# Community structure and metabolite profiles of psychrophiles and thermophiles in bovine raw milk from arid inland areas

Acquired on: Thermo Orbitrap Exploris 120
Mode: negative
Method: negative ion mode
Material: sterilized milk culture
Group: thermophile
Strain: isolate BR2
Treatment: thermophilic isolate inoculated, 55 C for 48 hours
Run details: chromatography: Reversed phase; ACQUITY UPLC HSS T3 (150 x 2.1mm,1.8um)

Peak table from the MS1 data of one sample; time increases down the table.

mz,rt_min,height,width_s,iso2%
130.088,5.25,1.0e5,9,-
321.221,5.25,6.1e4,2,-
843.160,5.25,2.5e4,4,-
377.074,5.25,2.3e4,2,-
146.966,5.25,1.6e4,14,-
348.972,5.25,1.4e4,2,-
276.932,5.26,1.8e4,13,-
298.881,5.26,1.6e4,19,-
114.020,5.26,1.4e4,21,-
454.053,5.26,1.4e4,3,-
212.835,5.26,1.4e4,12,-
527.114,5.26,1.3e4,5,-
735.054,5.26,3.0e4,2,-
698.124,5.26,1.7e4,1,-
433.194,5.26,1.6e4,6,-
361.082,5.26,1.5e4,9,-
255.197,5.26,1.3e4,3,-
635.128,5.27,4.9e4,3,-
194.918,5.27,2.3e4,2,-
571.115,5.27,1.9e4,4,-
349.216,5.27,1.3e4,1,-
497.029,5.27,1.3e4,18,-
208.935,5.27,5.6e4,62,-
659.012,5.27,1.4e4,3,-
226.066,5.27,1.3e4,23,-
229.181,5.28,2.8e4,2,-
963.411,5.28,2.7e4,2,-
324.165,5.28,2.5e4,2,-
118.927,5.28,8.5e4,1,-
257.177,5.28,3.7e4,2,-
357.102,5.28,3.2e4,3,-
213.026,5.28,1.5e4,9,-
111.046,5.28,1.3e4,5,-
387.288,5.29,2.5e4,2,-
185.192,5.29,2.1e4,2,-
409.133,5.29,1.6e4,4,-
309.208,5.29,1.1e5,9,-
399.277,5.29,1.6e4,3,-
885.103,5.29,1.5e4,1,-
238.892,5.29,1.5e4,20,-
